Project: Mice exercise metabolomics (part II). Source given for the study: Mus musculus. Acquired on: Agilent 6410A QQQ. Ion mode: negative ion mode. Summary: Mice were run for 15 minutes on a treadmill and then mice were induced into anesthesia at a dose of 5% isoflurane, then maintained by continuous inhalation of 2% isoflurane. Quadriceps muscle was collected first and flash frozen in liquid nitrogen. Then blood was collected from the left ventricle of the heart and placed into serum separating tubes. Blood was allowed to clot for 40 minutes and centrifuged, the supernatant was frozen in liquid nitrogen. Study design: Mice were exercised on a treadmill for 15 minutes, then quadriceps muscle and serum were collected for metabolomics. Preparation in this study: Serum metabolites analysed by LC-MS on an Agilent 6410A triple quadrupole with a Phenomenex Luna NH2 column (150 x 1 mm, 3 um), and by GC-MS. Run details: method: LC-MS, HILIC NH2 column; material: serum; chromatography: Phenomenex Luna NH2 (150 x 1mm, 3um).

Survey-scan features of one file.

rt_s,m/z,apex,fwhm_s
16,232.928,7.3e3,9
48,248.976,6.9e3,10
62,258.922,3.0e3,89
67,255.234,6.8e3,88
71,207.071,1.3e4,96
77,285.102,3.2e3,90
84,249.036,5.3e3,7
98,336.328,4.1e3,6
98,242.177,3.6e3,10
99,417.323,3.1e3,6
100,283.265,3.4e3,87
106,345.092,5.3e3,10
106,339.037,2.9e3,13
107,261.058,3.9e3,82
108,247.043,2.6e4,12
108,274.054,5.3e3,11
108,331.109,3.3e3,7
108,388.133,3.2e3,10
109,325.022,5.0e3,11
110,210.933,5.2e3,94
111,208.936,1.3e4,99
112,134.896,6.3e3,14
113,195.811,4.0e3,35
114,599.529,7.9e3,12
114,571.498,5.5e3,10
114,417.322,4.0e3,15
114,627.560,3.3e3,14
122,336.328,1.3e4,12
123,59.015,3.4e3,24
129,197.809,4.5e3,39
144,996.011,7.6e3,46
144,966.997,6.0e3,26
144,258.920,3.0e3,17
146,247.041,5.3e3,33
149,955.972,7.1e4,18
149,982.993,3.2e3,22
150,393.096,1.0e4,8
150,235.181,9.3e3,5
151,233.154,1.8e4,4
151,357.120,6.1e3,6
151,121.036,3.0e3,15
157,409.093,5.4e3,8
164,158.057,9.5e3,14
166,287.055,7.1e3,22
166,412.111,5.4e3,18
168,375.131,9.9e3,19
168,413.106,9.2e3,19
169,255.089,8.3e3,21
170,411.107,2.6e4,19
180,465.304,9.7e3,6
181,421.226,5.4e3,8
189,293.179,4.0e3,8
194,367.358,4.6e3,9
196,265.148,6.4e3,8
197,325.184,4.9e3,9
197,172.036,4.2e3,19
200,339.327,3.5e3,9
203,311.168,6.2e3,9
208,297.153,3.3e3,11
209,311.295,9.0e3,11
220,283.265,4.2e5,12
221,379.252,4.2e3,12
222,134.048,2.3e4,26
228,269.249,8.7e3,13
228,426.130,7.9e3,47
230,101.025,6.5e3,65
231,241.073,3.5e4,18
232,248.044,6.2e3,85
233,209.067,2.9e4,72
233,59.015,6.9e3,73
234,255.234,2.0e5,13
235,119.036,2.5e4,74
237,245.044,1.9e5,72
237,427.127,3.3e4,50
240,312.044,3.8e3,80
243,980.017,8.2e4,92
244,978.979,1.7e4,3
245,429.125,7.6e3,77
246,248.973,9.0e3,297
246,89.025,4.8e3,64
246,241.217,4.8e3,19
247,443.140,5.1e3,80
247,391.018,5.0e3,87
249,313.041,1.5e4,82
249,207.070,1.1e4,381
254,227.202,1.0e4,19
256,313.217,9.5e3,16
262,303.233,5.1e3,16
263,301.217,3.2e3,21
273,299.202,1.4e4,16
288,285.102,3.6e3,341
295,181.017,3.2e3,12
317,210.933,3.9e3,147
321,208.935,8.6e3,158
328,232.925,5.1e3,150
329,286.912,3.3e3,152
345,157.124,5.7e3,61
351,261.057,4.1e3,173
352,172.959,5.3e3,172
358,249.038,6.3e3,257
373,258.922,3.6e3,165
373,207.013,3.4e3,23
384,143.109,5.8e3,39
425,130.994,3.5e3,10
429,175.044,1.6e4,370
431,225.115,3.8e3,5
440,115.078,7.1e3,9
450,242.177,7.1e4,9
451,278.154,1.0e4,10
466,210.933,3.0e3,106
473,228.162,5.3e3,10
486,121.031,7.4e3,10
497,966.999,3.5e3,283
503,214.146,3.2e3,12
504,285.101,2.9e3,38
511,125.044,5.4e3,68
532,966.000,7.8e3,106
533,980.017,7.2e4,107
533,955.972,3.3e4,285
533,996.011,5.5e3,257
537,125.049,4.3e3,4
544,125.044,4.6e3,44
545,175.044,1.2e4,166
545,261.058,3.0e3,16
550,255.234,6.2e3,313
562,261.057,3.8e3,64
564,247.042,1.3e4,86
565,210.933,4.1e3,88
565,258.922,3.6e3,15
575,283.265,3.2e3,190
585,208.936,8.5e3,87
600,966.000,1.3e4,20
600,249.038,5.9e3,88
612,210.931,4.0e3,8
614,232.926,6.1e3,92
614,286.913,4.2e3,93
616,437.087,1.5e4,11
649,94.926,3.4e3,101
654,198.893,3.9e3,75
658,59.015,8.8e3,83
661,163.025,5.4e3,16
662,258.849,3.1e3,76
663,176.984,4.3e3,81
664,116.970,3.9e3,85
664,256.852,3.5e3,73
668,141.018,3.3e4,80
670,188.940,3.1e3,74
672,92.929,4.9e3,103
775,197.809,4.5e3,131
781,247.042,1.1e4,90
794,249.038,4.6e3,81
800,208.935,1.2e4,91
800,249.039,4.4e3,18
801,172.959,5.8e3,148
803,286.913,8.4e3,84
806,210.933,5.7e3,83
806,288.910,4.7e3,78
806,195.812,3.5e3,149
807,232.925,1.2e4,88
814,778.019,3.5e3,17
814,134.896,3.4e3,191
815,328.047,3.2e3,13
816,619.994,4.5e3,15
817,540.055,4.9e5,11
817,662.103,2.1e5,11
817,720.061,3.9e4,14
817,562.036,2.5e4,13
817,993.655,2.2e4,7
817,698.079,2.1e4,12
817,684.083,1.1e4,13
817,598.012,3.5e3,13
817,408.011,3.1e3,9
818,576.031,4.3e4,12
818,932.632,3.2e3,8
828,247.045,7.3e3,8
831,247.043,7.8e3,51
832,210.934,5.2e3,10
833,207.072,3.9e3,110
837,698.079,1.3e4,11
837,598.013,3.3e3,11
838,684.084,4.7e3,13
850,249.041,3.0e3,10
854,210.934,6.7e3,35
859,234.924,3.1e3,33
867,197.810,3.9e3,48
869,288.910,6.2e3,11
872,154.949,3.0e3,52
878,154.952,3.0e3,10
886,234.924,3.4e3,56
888,197.810,4.1e3,13
891,233.926,3.9e3,91
892,195.816,3.7e3,8
893,197.813,3.6e3,6
898,208.936,1.7e4,107
899,210.934,7.7e3,55
904,288.911,6.7e3,57
905,232.926,2.1e4,99
907,154.949,3.6e3,53
911,286.914,1.5e4,93
914,197.810,4.2e3,37
919,195.813,3.6e3,54
925,232.928,2.2e4,8
929,280.097,7.6e3,6
929,248.973,4.4e3,18
931,980.016,6.3e4,394
931,955.972,2.7e4,43
931,982.013,3.8e3,173
931,119.036,3.0e3,42
940,248.976,3.9e3,24
941,175.047,6.6e3,13
944,286.916,1.4e4,12
944,233.928,3.0e3,10
945,232.929,2.1e4,10
945,194.909,5.5e3,10
945,134.898,4.2e3,10
945,255.238,4.0e3,10
945,197.811,3.5e3,26
945,234.928,3.2e3,10
946,210.936,7.8e3,10
947,288.912,6.5e3,23
948,154.952,3.8e3,13
949,258.924,2.9e3,24
950,232.927,1.9e4,16
950,233.926,3.0e3,11
952,172.961,7.6e3,16
953,210.935,6.5e3,16
954,208.937,1.4e4,16
954,134.898,4.1e3,17
956,194.908,5.2e3,11
956,272.886,3.0e3,16
957,188.060,1.3e4,7
957,247.048,4.3e3,7
958,207.073,3.9e3,25
959,154.950,3.5e3,16
960,168.994,5.7e3,6
960,194.911,4.2e3,5
961,255.238,3.5e3,4
962,175.049,6.8e3,4
963,180.997,3.3e3,4
964,696.112,5.2e3,8
964,173.084,3.1e3,6
967,572.088,8.2e3,12
967,139.013,3.4e3,9
968,237.003,1.5e4,12
968,248.988,3.3e3,8
969,117.033,6.5e4,12
969,73.042,8.2e3,12
969,134.907,4.0e3,14
969,255.247,3.7e3,12
971,236.007,4.5e3,11
973,115.013,6.7e4,7
973,236.999,1.5e4,8
973,119.030,5.6e3,6
974,133.029,3.2e5,11
974,275.038,9.3e4,7
974,115.018,6.7e4,11
974,274.041,2.4e4,7
974,137.042,1.7e4,11
974,309.008,1.7e4,7
974,71.026,1.3e4,11
974,279.051,9.3e3,7
974,119.036,5.4e3,14
974,313.984,3.0e3,15
975,133.024,3.1e5,7
975,275.032,9.6e4,6
975,274.036,2.5e4,6
975,137.037,1.6e4,7
975,386.979,1.4e4,6
975,71.022,1.3e4,7
975,314.979,1.3e4,15
975,279.046,1.0e4,6
975,172.968,4.0e3,8
975,313.980,3.5e3,6
975,278.048,2.9e3,6
976,314.975,1.3e4,9
977,542.078,3.6e4,7
977,585.083,2.3e4,7
979,305.037,6.1e3,6
979,449.003,5.1e3,6
979,481.020,3.8e3,4
979,370.031,2.9e3,7
980,390.996,3.9e3,8
980,445.024,3.6e3,10
980,678.101,3.4e3,8
981,459.036,5.5e4,8
982,248.985,6.1e3,18
982,78.963,5.7e3,7
982,1036.149,4.6e3,7
982,482.978,3.3e3,5
983,171.009,1.9e5,6
983,343.023,5.3e4,9
983,978.145,8.6e3,8
983,424.974,6.1e3,6
983,384.974,4.4e3,6
983,212.966,3.5e3,7
984,255.236,3.5e3,7
985,806.134,1.7e4,15
985,255.091,4.2e3,6
986,784.153,4.5e5,14
986,489.043,2.4e4,8
986,391.574,2.0e4,15
986,145.018,5.2e3,7
986,437.048,5.1e3,7
986,453.021,4.2e3,7
987,431.039,4.2e4,10
988,265.046,1.1e4,10
988,1066.159,7.2e3,9
988,1044.177,5.9e3,9
988,541.038,4.1e3,10
988,521.056,3.1e3,8
989,520.060,7.3e3,8
989,528.058,4.1e3,14
990,549.069,6.0e4,5
990,1074.185,1.2e4,8
990,388.979,6.7e3,9
990,1096.168,4.3e3,8
991,579.079,2.8e4,6
991,571.049,6.0e3,8
991,580.080,4.9e3,9
991,337.003,2.9e3,12
993,356.996,3.3e4,10
993,347.000,5.9e3,7
994,387.006,3.8e4,7
994,782.136,5.9e3,12
995,455.103,6.7e3,10
995,408.990,3.5e3,5
995,378.979,3.2e3,7
996,252.921,6.0e3,9
998,558.067,3.9e3,47
999,366.933,9.6e3,6
999,270.946,6.4e3,4
999,198.961,6.0e3,9
1000,288.953,2.9e4,7
1000,287.957,7.2e3,6
1000,161.012,5.5e3,8
1002,208.940,6.1e3,7
1002,154.955,3.0e3,18
1003,133.018,1.7e4,34
1003,232.927,6.4e3,10
1003,115.007,4.0e3,26
1003,286.915,3.8e3,9
1005,314.970,5.5e3,20
1005,255.240,3.7e3,10
1006,236.992,5.4e3,21
1009,518.071,4.5e3,10
1009,444.027,3.0e3,9
1009,636.097,3.0e3,11
1010,346.059,5.4e5,11
1010,693.122,8.3e4,8
1010,361.080,2.3e4,8
1010,424.037,1.7e4,10
1010,404.018,1.5e4,13
1010,368.043,1.0e4,11
1010,708.139,7.3e3,8
1010,1040.181,5.9e3,7
1010,576.078,5.2e3,11
1010,606.088,3.7e3,10
1010,211.005,3.4e3,7
1010,360.076,3.2e3,11
1011,346.064,5.4e5,7
1011,502.014,1.5e4,12
1011,715.103,1.3e4,9
1011,406.022,9.0e3,11
1011,134.052,4.8e3,9
1011,518.076,3.8e3,7
1013,579.992,3.6e3,14
1015,248.978,3.4e3,24
1015,165.021,3.0e3,6
1017,154.952,4.0e3,16
1021,175.047,6.9e3,113
1021,288.920,4.5e3,6
1023,259.025,5.0e3,15
1029,234.919,4.5e3,4
1030,174.951,4.8e3,11
1030,312.904,2.9e3,11
1037,346.061,9.3e3,4
1041,255.236,3.6e3,69
1042,346.058,7.7e3,18
1042,259.025,2.9e3,20
1045,247.045,3.7e3,33
1047,233.928,3.2e3,24
1048,286.915,1.3e4,27
1051,232.928,2.0e4,29
1051,288.914,6.1e3,21
1052,208.938,1.4e4,30
1052,210.936,6.9e3,24
1057,194.908,1.3e4,14
1057,272.885,5.8e3,9
1057,134.898,3.8e3,12
1062,362.054,5.0e5,10
1062,725.110,6.4e4,7
1062,747.092,1.2e4,8
1062,518.007,8.6e3,9
1063,384.035,1.9e4,10
1063,440.030,1.6e4,9
1063,420.011,1.3e4,11
1063,1088.165,3.9e3,7
1073,210.933,6.2e3,8
1077,197.810,2.9e3,67
1080,232.928,2.1e4,34
